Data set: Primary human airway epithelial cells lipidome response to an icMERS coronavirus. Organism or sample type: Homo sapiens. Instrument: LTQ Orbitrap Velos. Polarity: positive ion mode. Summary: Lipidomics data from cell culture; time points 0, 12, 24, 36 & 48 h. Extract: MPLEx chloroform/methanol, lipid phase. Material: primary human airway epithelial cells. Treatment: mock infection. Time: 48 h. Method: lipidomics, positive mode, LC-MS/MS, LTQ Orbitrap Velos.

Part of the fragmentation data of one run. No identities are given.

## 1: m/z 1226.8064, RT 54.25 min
259.2314	20
673.4012	6
689.4001	14
729.5421	8
731.6475	24
745.4835	21
783.4127	23
785.5541	36
787.6198	17
801.5605	20
839.4492	26
841.7251	24
843.6873	27
895.5801	18
897.7859	17
898.8264	6
899.7623	36
911.7128	6
933.6199	7
949.7258	9
951.7147	23
989.7385	86
1007.6698	100
1023.8148	11
1045.8711	49
1062.6449	8
1063.6812	40
1079.6534	20
1102.0249	18
1119.5381	12
1120.8231	5
1135.9482	17
1175.8920	5
1176.8011	11
1191.8623	37
1192.9235	6

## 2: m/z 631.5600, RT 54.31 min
205.1842	1
206.1313	1
265.2542	1
271.2380	3
272.2437	7
273.2820	4
293.3186	1
340.3069	1
341.3207	46
342.3404	100
343.3006	61
343.9064	3
346.2966	2
347.3535	2
396.3848	2
397.3695	1
557.6635	1
613.6090	6
614.5944	1

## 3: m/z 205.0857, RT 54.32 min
101.9836	3
104.0843	8
116.0805	6
130.1415	14
143.9680	12
145.0752	11
147.1793	9
149.1479	100
158.8722	3
163.1876	10
163.9847	18
196.1722	4
203.1642	2

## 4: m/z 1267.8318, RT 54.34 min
467.5697	23
621.3380	25
622.4474	32
633.3384	44
662.3131	21
719.6008	32
775.6073	17
834.9026	18
839.5417	31
851.5204	22
864.3269	20
873.5021	12
899.6276	30
915.7512	24
927.7797	41
929.5499	35
933.7020	25
934.7909	57
970.5437	35
978.5299	47
985.8085	42
1082.2543	37
1097.7876	41
1127.9019	30
1135.9180	43
1146.0039	7
1147.0513	34
1164.2744	53
1192.0029	66
1193.8629	58
1207.9622	31
1210.9293	39
1211.8357	100
1224.2283	33
1235.2035	24
1249.9915	71

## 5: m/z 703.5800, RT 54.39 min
184.0254	100
685.6675	16

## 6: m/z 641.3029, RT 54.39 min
267.2436	65
268.0087	2
340.0050	23
368.3650	4
369.4077	1
622.7366	5
624.2302	100
625.2845	2

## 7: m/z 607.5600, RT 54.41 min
135.1170	10
136.0961	5
137.0664	11
149.1006	4
150.1438	6
151.1192	9
152.1545	4
165.1142	7
179.1656	4
247.2574	19
248.2768	17
249.2268	10
250.2243	8
251.2694	5
265.2370	96
266.2173	100
267.2340	61
268.2838	35
269.2134	11
321.3060	15
322.2772	28
323.3398	20
324.3245	6
325.3237	5
495.3788	6
531.6257	5
532.7081	21
533.6534	21
547.4699	8
549.6327	6
550.5837	26
551.4120	94
571.5240	4
589.0465	7
589.7375	26
590.5770	8

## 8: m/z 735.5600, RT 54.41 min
124.9996	6
126.0035	1
184.0730	100
185.0766	33
186.0775	25
187.0815	2

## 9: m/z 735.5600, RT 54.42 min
184.0466	100
185.0461	34
186.0360	17
187.0574	2
717.6848	1

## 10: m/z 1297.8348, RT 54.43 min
315.8640	3
499.4332	11
647.8339	3
650.5222	8
682.9037	24
723.6292	7
725.6973	11
727.7787	8
731.6459	14
755.8131	13
756.7043	22
823.9736	8
1006.9469	41
1012.2274	13
1025.0320	29
1055.8986	5
1069.9174	12
1097.3363	7
1108.9117	20
1127.8317	9
1135.9906	20
1150.7522	8
1179.5865	12
1216.5796	8
1233.8394	14
1242.1884	8
1251.0460	18
1253.1111	19
1255.3267	9
1261.9590	13
1262.9513	22
1264.4305	10
1279.8373	100
1280.6926	15

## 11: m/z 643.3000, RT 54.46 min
138.1750	1
151.1879	1
153.1895	2
249.2521	4
269.2652	25
340.0230	7
341.1236	4
342.1435	16
361.4405	1
531.5371	1
585.5574	1
598.5054	1
623.7141	2
624.7574	6
625.7615	39
626.4609	100
635.8007	2

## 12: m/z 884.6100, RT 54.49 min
227.2410	16
237.2577	9
365.3133	8
494.6020	10
504.3538	10
523.3713	8
540.5404	7
570.8416	12
600.4600	7
602.4167	12
603.5440	15
605.7377	15
611.4214	7
615.9342	9
624.5801	7
625.7139	14
636.3499	7
654.4482	7
677.2285	11
690.8323	15
698.4758	16
699.7687	27
718.5461	9
726.5692	9
751.5732	10
764.6271	7
772.9470	9
797.7345	30
808.7947	8
825.7657	11
826.6572	26
828.5946	8
841.0302	13
848.8909	12
866.7546	100
867.6582	32

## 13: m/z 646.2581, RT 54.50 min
268.2882	6
283.2434	17
308.2754	8
309.2435	6
341.6885	7
363.1772	6
364.3350	60
460.2534	9
514.7446	5
528.6575	28
534.1180	10
539.6860	6
541.2573	7
544.5082	7
548.6674	10
571.7398	6
572.6042	7
582.7141	7
585.0590	8
585.9664	20
586.8421	11
587.5578	9
588.5260	27
589.6048	9
599.6682	6
600.6500	8
603.7875	8
604.6064	7
609.5358	9
610.6056	6
611.6734	10
616.7298	6
618.0420	6
627.5836	100
628.6033	87
629.6124	94

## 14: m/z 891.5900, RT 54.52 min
220.0706	10
282.9333	15
285.0227	30
410.3902	10
506.4647	9
548.6184	10
576.5784	10
587.6556	11
603.5334	8
605.5764	13
607.6022	9
608.8400	9
609.5098	14
629.5753	23
630.6740	18
631.7150	63
650.5284	10
671.6600	9
729.2388	9
732.8176	9
756.0942	8
759.9495	26
760.7675	89
778.8633	12
788.7729	9
797.8020	10
806.7384	24
827.8447	9
831.6981	18
832.9492	10
833.8834	19
848.7064	10
861.9410	16
872.9401	12
873.7753	100
874.6348	24

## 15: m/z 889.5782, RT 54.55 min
265.0753	3
282.9779	98
284.0107	34
285.0537	26
286.0373	4
330.3890	2
341.3741	2
485.5289	4
578.6823	3
583.4777	4
605.4993	14
606.6868	18
607.6572	46
625.5439	2
627.7072	9
628.7477	16
629.6317	100
630.5699	3
645.6578	5
646.7959	4
647.6632	6
659.6998	2
703.7383	3
727.7324	4
728.3749	3
757.7059	4
758.6687	60
767.3289	2
777.8030	2
804.7603	9
815.6062	2
830.6995	5
831.6355	4
857.6766	3
871.7334	11
873.2644	6

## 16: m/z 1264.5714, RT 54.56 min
557.1934	49
604.5579	28
634.5323	19
724.7313	15
831.3114	13
910.7877	34
913.9907	100
966.7737	42
967.4781	11
979.9869	24
1040.7809	9
1074.0293	28
1079.4646	55
1109.6316	9
1127.7378	62
1150.9243	43
1152.1589	55
1191.9509	25
1229.0443	29
1231.9716	95
1233.4015	48
1247.0477	68

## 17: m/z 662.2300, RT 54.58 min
184.0655	2
185.0230	3
326.3184	1
343.3946	1
352.3699	3
393.3137	2
407.3946	2
449.4779	2
520.7195	7
521.7131	2
532.4347	2
534.5229	2
539.6570	2
549.4509	14
550.4357	5
574.3340	2
575.1429	2
586.5896	2
587.6287	2
588.6608	2
601.6325	7
602.5143	5
603.8600	2
604.8384	13
605.4822	100
606.4318	56
609.7833	2
616.8493	2
626.2316	4
626.8851	4
627.7366	2
634.5445	2
643.7144	29
644.6148	29
645.5854	2
646.4547	1

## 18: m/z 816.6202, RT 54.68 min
184.0102	25
184.9077	6
186.0801	2
562.6317	1
603.7496	1
629.5625	3
630.7102	5
631.6355	100
633.3336	2
675.5286	2
718.6866	2
729.7058	1
756.7152	4
757.6768	4
758.6490	3
770.8096	1
773.4845	1
797.9279	2
798.8236	11
799.7462	7

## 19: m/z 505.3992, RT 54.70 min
155.1049	3
178.9911	5
183.2271	3
193.1560	3
221.1768	6
236.0980	3
237.0405	5
238.2545	4
239.2099	5
281.1655	4
283.0984	8
295.3271	3
326.7745	6
328.2258	3
343.4027	3
349.1694	4
363.2228	3
367.2691	3
386.4394	41
411.4650	6
417.3391	12
429.2937	5
445.5206	3
446.4142	6
447.5418	11
448.4409	21
449.4073	16
459.4774	9
463.3605	4
469.4453	10
470.5286	3
473.4819	36
475.5494	3
487.4820	100
488.4523	20
497.1187	5

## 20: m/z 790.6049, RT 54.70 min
95.0858	2
97.1008	2
123.1169	1
124.9996	3
184.0729	100
185.0766	22
186.0770	8
199.8372	1
265.2526	3
352.2826	2
410.0516	1
445.1643	1
536.3278	1
605.5480	25

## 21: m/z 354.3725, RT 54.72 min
84.1064	5
123.0425	8
143.1220	5
158.1424	5
172.2193	7
175.2271	11
186.2005	7
214.2231	6
228.2783	9
240.2493	7
256.2386	9
266.1779	7
267.0056	17
284.2968	5
293.2679	6
294.2441	8
296.2126	10
297.3286	5
308.3719	6
309.3811	4
310.3817	7
312.3490	10
318.3652	13
322.2474	5
336.3185	100
345.3656	4

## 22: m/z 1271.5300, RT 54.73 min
353.2785	2
480.8504	2
634.6425	2
694.5964	2
702.3127	1
705.4447	2
755.7233	2
758.8040	1
760.7180	1
770.9009	1
858.7045	2
864.4332	1
885.5090	1
909.6832	2
925.0184	2
980.9159	100
981.7821	2
982.6960	2
988.7013	2
989.7141	2
1088.1304	2
1088.9531	2
1197.8868	2
1212.0793	6
1213.8979	3
1233.3750	1
1235.7169	3
1238.8705	1
1244.0535	2
1253.0045	4
1254.0905	5

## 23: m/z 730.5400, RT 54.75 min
184.0251	100
184.8585	4
340.0226	9
341.0324	3
357.9574	2
390.4070	1
391.4078	2
392.4070	3
428.0570	2
429.1103	1
494.4255	1
545.6069	1
546.5199	3
588.6450	1
589.6116	4
669.6014	4
670.5370	29
671.5399	10
672.5835	2
695.5997	2
711.6671	3
712.7019	7
713.6432	3

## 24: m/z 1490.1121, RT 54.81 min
732.6367	87
733.4315	5
746.5924	12
747.4243	1
758.6456	100
759.5889	2
760.6045	1
772.6536	16
817.7919	2
843.8392	1
856.6760	1
915.6898	5
941.6609	5
1431.2759	6

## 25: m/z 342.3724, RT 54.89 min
233.1650	2
271.0659	1
282.3294	4
283.2168	1
299.2080	2
300.3218	1
311.3067	81
312.1640	2
324.3585	100
325.3389	9
333.8737	1

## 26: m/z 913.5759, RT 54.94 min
95.0855	2
109.1010	2
203.0522	2
265.0082	4
283.0185	100
443.2530	1
631.5655	21
653.5471	4
671.5585	1

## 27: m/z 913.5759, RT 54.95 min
264.9658	3
282.9758	95
283.7928	3
443.3183	1
623.4126	2
629.4098	4
631.6315	46
647.4128	1
651.6199	1
652.6379	2
653.6226	100
654.5728	3
671.6551	9
782.6842	1
895.7903	2

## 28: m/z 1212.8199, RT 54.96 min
385.4638	15
477.5447	26
574.6896	16
631.6130	28
634.4827	39
639.4664	7
667.6801	8
744.7543	12
751.4160	8
780.7015	29
781.7048	27
802.3719	32
840.8026	49
844.0500	10
858.6927	19
859.4707	12
871.4761	13
874.7258	24
887.4825	16
897.6412	16
911.7369	6
914.6207	30
915.5392	28
970.3503	36
971.0612	21
971.9152	100
994.7311	10
1026.8599	21
1066.0305	9
1083.7457	13
1096.0504	6
1121.9524	10
1139.1295	17
1152.3236	27
1195.0825	15
1196.0741	22

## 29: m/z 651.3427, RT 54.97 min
277.2989	4
283.2657	1
295.3103	42
322.0281	73
322.9648	3
538.5421	1
591.6245	1
593.5294	2
594.5507	3
595.4979	6
631.7635	1
632.8736	11
634.2905	100

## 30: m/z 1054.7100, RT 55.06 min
340.3050	4
467.3907	5
480.2446	7
499.5337	3
548.6959	19
549.8795	8
567.5831	6
573.5148	4
663.4803	5
710.7427	4
711.8916	13
725.6564	5
730.8865	9
731.5068	4
739.3918	4
754.5635	12
771.4149	5
772.8191	5
782.6310	5
790.9099	4
804.6259	4
875.0376	5
890.8691	4
892.6367	7
913.8134	5
915.8274	5
935.7795	8
936.8770	7
978.8694	5
994.9731	10
1019.0032	6
1027.6752	6
1036.8121	100
1037.9014	19
1044.0243	5
1045.5625	5

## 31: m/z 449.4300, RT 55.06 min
123.0471	8
137.0789	7
141.0393	13
142.0873	7
165.1768	7
169.1531	9
179.1169	9
183.0461	10
197.1041	11
207.1960	8
211.1012	11
221.1310	9
225.2211	18
239.1755	17
249.1570	8
253.2779	19
263.2990	7
267.1992	20
277.2478	7
281.2269	23
290.1646	12
291.1892	20
295.2682	20
309.2637	34
323.2892	26
337.2873	19
351.3343	23
365.3641	29
375.3678	13
379.3361	14
393.3957	18
403.4679	21
413.4365	10
431.4046	100
432.2379	9
449.4282	9

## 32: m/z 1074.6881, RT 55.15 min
499.3336	3
500.4005	3
912.7380	100
913.7347	67

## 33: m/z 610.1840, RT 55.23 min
149.0446	16
167.0551	5
221.0841	23
225.0428	3
239.0946	18
239.2363	1
266.9976	3
267.2683	1
281.0507	11
285.0091	26
299.0612	22
326.9657	1
339.0375	1
344.9761	4
355.0695	100
359.0280	1
373.0792	2
400.9840	11
415.0359	10
418.9944	7
489.0553	2
496.2680	2
497.2724	4
498.2759	1
553.3337	3

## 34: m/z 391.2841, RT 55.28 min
71.1011	13
109.1413	1
111.0968	1
113.0843	33
121.1434	1
135.0888	1
137.1612	2
149.0180	100
167.0444	21
191.2119	1
251.1337	2
261.0159	18
261.7510	1
277.9737	1
279.1689	96
279.8521	6
373.4528	12
374.4223	1

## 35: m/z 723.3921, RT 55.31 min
184.0371	38
185.0415	14
186.1087	5
340.3467	14
348.4081	5
352.3830	3
353.3885	3
359.2800	22
360.3438	20
362.3380	4
364.2851	82
365.3074	46
366.3774	3
388.3126	8
467.4481	3
533.3994	6
540.5098	5
576.6105	4
597.6599	8
598.5764	100
599.5491	57
609.6338	3
625.6536	13
649.5929	3
662.6001	6
663.6899	6
664.8210	4
665.5492	7
667.5764	12
679.6129	5
680.4894	4
687.8372	3
691.2095	3
704.6406	24
705.6117	77
706.5643	24

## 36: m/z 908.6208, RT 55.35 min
207.1733	18
211.1082	16
279.1782	19
286.2537	18
286.9666	19
340.1860	18
429.1750	14
464.2811	17
490.3720	19
494.5709	25
530.4938	19
539.4470	17
561.6064	20
568.7633	15
584.6355	21
598.7721	15
606.7972	16
627.5126	14
637.4968	14
642.7021	16
734.7931	23
754.6552	37
763.4857	19
813.8020	16
821.7820	23
824.9215	15
836.7178	20
837.8716	20
848.8922	15
849.8027	17
853.3781	36
855.8088	19
864.8639	30
873.7355	20
890.5947	100
891.9272	53

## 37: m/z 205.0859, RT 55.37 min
106.8921	52
107.0854	74
135.1173	86
149.1326	100
187.1100	57
203.0841	87

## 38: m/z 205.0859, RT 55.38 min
57.0224	3
83.9402	3
95.1340	9
110.1510	2
119.1167	1
144.0800	2
148.1154	2
149.0806	100
164.1106	7
170.2192	3
187.2190	33

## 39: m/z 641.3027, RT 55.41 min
137.1057	2
153.1956	1
249.2817	2
267.2418	71
268.0598	2
340.0498	25
363.2924	1
420.4286	2
421.2927	1
475.4411	2
528.2873	2
529.4324	3
583.6771	3
584.4197	12
585.3824	28
622.9912	10
624.2333	100
625.0748	2

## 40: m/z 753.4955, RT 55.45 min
228.2184	2
309.3696	3
361.3632	3
363.4053	4
364.3451	3
379.3966	3
389.4808	4
390.3866	17
391.3577	8
412.4680	100
414.7000	4
491.4063	4
533.5294	4
563.4785	3
568.6988	3
570.6774	6
578.5276	3
584.6702	3
612.6655	16
633.4712	3
639.4741	53
650.5295	3
651.4902	3
661.8030	3
693.5889	10
694.6663	60
695.8065	6
696.5780	26
697.6835	8
700.9823	4
717.7911	3
718.4886	4
723.4095	3
734.8702	6
735.6946	32
736.4880	26
